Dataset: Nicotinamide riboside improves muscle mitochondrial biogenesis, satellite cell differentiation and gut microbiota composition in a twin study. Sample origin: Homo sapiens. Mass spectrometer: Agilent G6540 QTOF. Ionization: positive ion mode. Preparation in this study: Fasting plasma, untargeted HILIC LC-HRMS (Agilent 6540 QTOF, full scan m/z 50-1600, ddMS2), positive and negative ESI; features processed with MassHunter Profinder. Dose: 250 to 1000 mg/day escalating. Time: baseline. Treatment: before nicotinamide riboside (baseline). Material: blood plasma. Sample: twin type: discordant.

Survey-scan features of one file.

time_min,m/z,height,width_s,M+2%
5.42,376.303,9.3e2,12,-
5.42,138.057,7.8e2,24,-
5.42,336.311,7.0e2,16,-
5.42,394.164,5.9e2,24,-
5.42,244.080,5.7e2,13,-
5.42,316.322,4.5e2,8,-
5.42,165.111,4.2e2,12,-
5.42,409.372,4.1e2,26,-
5.42,316.188,4.0e2,6,-
5.43,367.143,1.3e3,12,-
5.43,559.517,4.5e2,23,-
5.44,272.231,4.9e2,7,-
5.44,189.122,4.5e2,4,-
5.45,172.107,5.4e2,5,-
5.45,392.106,4.5e2,7,-
5.45,407.075,4.2e2,10,-
5.45,300.202,4.1e2,10,-
5.45,615.490,4.0e2,2,-
5.45,378.324,3.9e2,10,-
5.46,386.124,1.2e3,18,-
5.46,569.383,6.9e2,12,-
5.46,686.440,6.4e2,7,-
5.46,288.088,6.4e2,20,-
5.46,150.112,5.6e2,13,-
5.46,171.185,4.9e2,10,-
5.46,453.397,4.8e2,42,-
5.46,358.309,4.7e2,13,-
5.46,57.033,3.9e2,8,-
5.47,221.027,1.9e3,13,-
5.47,188.104,1.6e3,3,-
5.47,364.340,9.4e2,16,-
5.47,79.990,7.9e2,15,-
5.47,182.986,5.6e2,12,-
5.47,152.072,5.1e2,2,-
5.47,125.986,4.1e2,14,-
5.47,572.236,4.0e2,5,-
5.48,390.104,5.6e2,5,-
5.48,114.054,5.4e2,6,-
5.48,212.175,5.0e2,12,-
5.48,547.489,4.4e2,7,-
